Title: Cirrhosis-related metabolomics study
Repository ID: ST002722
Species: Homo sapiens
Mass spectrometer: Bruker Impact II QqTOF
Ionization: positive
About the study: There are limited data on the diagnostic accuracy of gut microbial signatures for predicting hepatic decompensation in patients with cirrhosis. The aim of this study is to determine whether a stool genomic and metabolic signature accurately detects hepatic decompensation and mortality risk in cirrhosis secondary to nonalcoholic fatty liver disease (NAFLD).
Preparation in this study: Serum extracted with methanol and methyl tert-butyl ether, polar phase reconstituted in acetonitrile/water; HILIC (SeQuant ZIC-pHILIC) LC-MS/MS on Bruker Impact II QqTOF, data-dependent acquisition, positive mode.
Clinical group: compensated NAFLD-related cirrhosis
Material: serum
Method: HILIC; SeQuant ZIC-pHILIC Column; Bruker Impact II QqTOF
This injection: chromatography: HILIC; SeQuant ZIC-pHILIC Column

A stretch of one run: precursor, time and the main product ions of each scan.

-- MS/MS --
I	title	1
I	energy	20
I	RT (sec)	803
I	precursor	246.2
mass/charge & Abundance \\
81.1 & 192 \\
88.1 & 270 \\
228.2 & 190 \\
246.2 & 999 \\

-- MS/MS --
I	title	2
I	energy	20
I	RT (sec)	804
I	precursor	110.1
mass/charge & Abundance \\
82.1 & 999 \\
83.1 & 807 \\
110.1 & 884 \\

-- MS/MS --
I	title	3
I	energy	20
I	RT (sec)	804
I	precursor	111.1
mass/charge & Abundance \\
82.1 & 999 \\
83.1 & 712 \\
111.1 & 415 \\

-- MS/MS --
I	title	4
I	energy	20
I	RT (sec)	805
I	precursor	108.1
mass/charge & Abundance \\
81.0 & 655 \\
82.1 & 885 \\
83.1 & 999 \\
93.0 & 653 \\

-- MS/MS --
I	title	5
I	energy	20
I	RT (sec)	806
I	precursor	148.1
mass/charge & Abundance \\
84.0 & 999 \\

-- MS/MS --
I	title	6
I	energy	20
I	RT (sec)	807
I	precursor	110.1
mass/charge & Abundance \\
81.0 & 503 \\
82.1 & 999 \\
83.1 & 745 \\
110.1 & 655 \\

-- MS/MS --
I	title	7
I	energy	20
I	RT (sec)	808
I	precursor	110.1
mass/charge & Abundance \\
81.0 & 438 \\
82.1 & 999 \\
83.1 & 762 \\
110.1 & 775 \\

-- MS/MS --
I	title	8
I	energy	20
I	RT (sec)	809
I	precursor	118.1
mass/charge & Abundance \\
118.1 & 999 \\

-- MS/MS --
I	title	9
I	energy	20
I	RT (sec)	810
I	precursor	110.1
mass/charge & Abundance \\
81.0 & 430 \\
82.1 & 805 \\
83.1 & 999 \\
110.1 & 669 \\

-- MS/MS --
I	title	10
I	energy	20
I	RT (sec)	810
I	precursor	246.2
mass/charge & Abundance \\
88.1 & 254 \\
228.2 & 217 \\
246.2 & 999 \\

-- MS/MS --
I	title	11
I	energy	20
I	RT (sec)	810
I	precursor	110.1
mass/charge & Abundance \\
82.1 & 999 \\
83.1 & 814 \\
110.1 & 456 \\

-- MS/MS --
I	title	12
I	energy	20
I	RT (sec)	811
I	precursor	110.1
mass/charge & Abundance \\
82.1 & 999 \\
83.1 & 507 \\
110.1 & 360 \\

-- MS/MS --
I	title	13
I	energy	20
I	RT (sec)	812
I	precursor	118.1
mass/charge & Abundance \\
118.1 & 999 \\

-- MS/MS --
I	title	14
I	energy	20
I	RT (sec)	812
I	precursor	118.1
mass/charge & Abundance \\
72.1 & 255 \\
118.1 & 999 \\

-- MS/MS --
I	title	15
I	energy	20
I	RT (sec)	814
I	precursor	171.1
mass/charge & Abundance \\
96.1 & 999 \\
109.1 & 600 \\
124.1 & 590 \\

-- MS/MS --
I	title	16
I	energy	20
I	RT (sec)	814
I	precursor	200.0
mass/charge & Abundance \\
99.0 & 999 \\

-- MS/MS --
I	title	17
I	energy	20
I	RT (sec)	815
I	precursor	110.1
mass/charge & Abundance \\
81.0 & 722 \\
82.1 & 999 \\
83.1 & 793 \\
110.1 & 575 \\

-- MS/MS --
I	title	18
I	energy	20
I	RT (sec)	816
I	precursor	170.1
mass/charge & Abundance \\
95.1 & 400 \\
96.1 & 999 \\
109.1 & 444 \\
124.1 & 439 \\

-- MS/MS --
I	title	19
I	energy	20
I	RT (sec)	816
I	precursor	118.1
mass/charge & Abundance \\
72.1 & 271 \\
118.1 & 999 \\

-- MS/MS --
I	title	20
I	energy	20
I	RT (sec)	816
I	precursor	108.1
mass/charge & Abundance \\
81.0 & 999 \\
82.1 & 821 \\

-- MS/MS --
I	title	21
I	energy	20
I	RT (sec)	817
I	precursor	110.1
mass/charge & Abundance \\
82.1 & 999 \\
83.1 & 895 \\
110.1 & 628 \\

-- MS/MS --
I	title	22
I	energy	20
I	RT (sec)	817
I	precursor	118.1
mass/charge & Abundance \\
118.1 & 999 \\

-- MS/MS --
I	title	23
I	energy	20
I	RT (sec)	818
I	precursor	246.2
mass/charge & Abundance \\
70.1 & 187 \\
81.1 & 189 \\
88.1 & 249 \\
246.2 & 999 \\

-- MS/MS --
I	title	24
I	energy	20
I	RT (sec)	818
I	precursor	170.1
mass/charge & Abundance \\
96.1 & 999 \\
124.1 & 287 \\
170.1 & 405 \\

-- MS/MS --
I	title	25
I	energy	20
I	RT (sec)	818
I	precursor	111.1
mass/charge & Abundance \\
82.1 & 999 \\
83.1 & 882 \\

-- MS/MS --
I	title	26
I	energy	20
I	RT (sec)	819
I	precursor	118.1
mass/charge & Abundance \\
118.1 & 999 \\

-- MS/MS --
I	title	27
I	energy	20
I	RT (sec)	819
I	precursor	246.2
mass/charge & Abundance \\
88.1 & 254 \\
106.1 & 197 \\
246.2 & 999 \\

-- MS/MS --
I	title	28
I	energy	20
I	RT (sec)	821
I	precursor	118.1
mass/charge & Abundance \\
118.1 & 999 \\

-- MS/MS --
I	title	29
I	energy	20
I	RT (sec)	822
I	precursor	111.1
mass/charge & Abundance \\
82.1 & 863 \\
83.1 & 999 \\
111.1 & 653 \\

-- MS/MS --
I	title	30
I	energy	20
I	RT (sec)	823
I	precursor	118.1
mass/charge & Abundance \\
118.1 & 999 \\

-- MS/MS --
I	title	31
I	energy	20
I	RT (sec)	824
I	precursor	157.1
mass/charge & Abundance \\
81.0 & 33 \\
82.1 & 95 \\
83.1 & 183 \\
93.0 & 121 \\
95.1 & 63 \\
99.0 & 24 \\
110.1 & 999 \\
111.1 & 56 \\

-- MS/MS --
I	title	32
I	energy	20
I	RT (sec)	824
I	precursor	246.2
mass/charge & Abundance \\
88.1 & 259 \\
246.2 & 999 \\

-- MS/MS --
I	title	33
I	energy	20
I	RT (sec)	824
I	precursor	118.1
mass/charge & Abundance \\
118.1 & 999 \\

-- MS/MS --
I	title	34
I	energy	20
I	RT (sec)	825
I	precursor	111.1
mass/charge & Abundance \\
82.1 & 896 \\
83.1 & 999 \\
111.1 & 690 \\

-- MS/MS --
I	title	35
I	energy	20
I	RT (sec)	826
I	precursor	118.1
mass/charge & Abundance \\
118.1 & 999 \\

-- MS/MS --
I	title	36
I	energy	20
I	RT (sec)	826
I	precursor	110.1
mass/charge & Abundance \\
82.1 & 858 \\
83.1 & 718 \\
110.1 & 999 \\

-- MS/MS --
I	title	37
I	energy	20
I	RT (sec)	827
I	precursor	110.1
mass/charge & Abundance \\
82.1 & 999 \\
83.1 & 987 \\
110.1 & 793 \\

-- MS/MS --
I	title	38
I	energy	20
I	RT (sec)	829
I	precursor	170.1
mass/charge & Abundance \\
96.1 & 999 \\

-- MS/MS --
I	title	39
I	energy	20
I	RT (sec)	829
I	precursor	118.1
mass/charge & Abundance \\
118.1 & 999 \\

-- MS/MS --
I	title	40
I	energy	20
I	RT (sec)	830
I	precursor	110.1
mass/charge & Abundance \\
82.1 & 834 \\
83.1 & 999 \\
110.1 & 834 \\

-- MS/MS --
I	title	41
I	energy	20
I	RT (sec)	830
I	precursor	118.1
mass/charge & Abundance \\
118.1 & 999 \\

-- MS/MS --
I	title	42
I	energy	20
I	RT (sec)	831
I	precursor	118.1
mass/charge & Abundance \\
118.1 & 999 \\

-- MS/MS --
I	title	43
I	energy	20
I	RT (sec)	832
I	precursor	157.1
mass/charge & Abundance \\
81.0 & 21 \\
82.1 & 76 \\
83.1 & 167 \\
93.0 & 124 \\
95.1 & 66 \\
99.0 & 29 \\
110.1 & 999 \\
111.1 & 47 \\

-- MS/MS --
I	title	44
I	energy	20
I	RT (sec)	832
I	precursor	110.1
mass/charge & Abundance \\
83.1 & 906 \\
110.1 & 999 \\

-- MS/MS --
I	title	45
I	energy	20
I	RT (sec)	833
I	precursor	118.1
mass/charge & Abundance \\
118.1 & 999 \\

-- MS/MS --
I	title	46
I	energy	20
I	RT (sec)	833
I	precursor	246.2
mass/charge & Abundance \\
246.2 & 999 \\

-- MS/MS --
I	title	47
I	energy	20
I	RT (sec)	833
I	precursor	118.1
mass/charge & Abundance \\
118.1 & 999 \\

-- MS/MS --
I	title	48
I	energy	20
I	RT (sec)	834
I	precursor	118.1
mass/charge & Abundance \\
118.1 & 999 \\

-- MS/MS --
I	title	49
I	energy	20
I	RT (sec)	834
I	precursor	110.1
mass/charge & Abundance \\
82.1 & 999 \\
83.1 & 987 \\
93.0 & 970 \\

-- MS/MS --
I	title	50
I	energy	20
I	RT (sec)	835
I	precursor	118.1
mass/charge & Abundance \\
118.1 & 999 \\

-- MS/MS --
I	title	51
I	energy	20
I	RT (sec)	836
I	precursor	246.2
mass/charge & Abundance \\
70.1 & 350 \\
88.1 & 350 \\
246.2 & 999 \\

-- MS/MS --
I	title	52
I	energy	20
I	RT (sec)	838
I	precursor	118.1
mass/charge & Abundance \\
118.1 & 999 \\

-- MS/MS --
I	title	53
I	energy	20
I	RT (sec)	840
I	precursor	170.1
mass/charge & Abundance \\
96.1 & 901 \\
170.1 & 999 \\

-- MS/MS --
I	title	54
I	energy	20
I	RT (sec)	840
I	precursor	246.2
mass/charge & Abundance \\
88.1 & 305 \\
246.2 & 999 \\

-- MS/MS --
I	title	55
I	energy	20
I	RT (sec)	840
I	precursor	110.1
mass/charge & Abundance \\
82.1 & 782 \\
83.1 & 999 \\

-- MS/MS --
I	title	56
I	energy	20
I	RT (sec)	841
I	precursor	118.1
mass/charge & Abundance \\
118.1 & 999 \\

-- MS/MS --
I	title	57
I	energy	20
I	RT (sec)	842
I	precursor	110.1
mass/charge & Abundance \\
82.1 & 999 \\
83.1 & 862 \\
110.1 & 697 \\

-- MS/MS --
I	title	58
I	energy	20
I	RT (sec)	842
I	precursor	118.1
mass/charge & Abundance \\
118.1 & 999 \\

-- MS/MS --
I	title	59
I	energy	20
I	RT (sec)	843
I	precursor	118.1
mass/charge & Abundance \\
118.1 & 999 \\

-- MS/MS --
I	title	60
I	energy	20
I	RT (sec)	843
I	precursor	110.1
mass/charge & Abundance \\
82.1 & 855 \\
83.1 & 999 \\
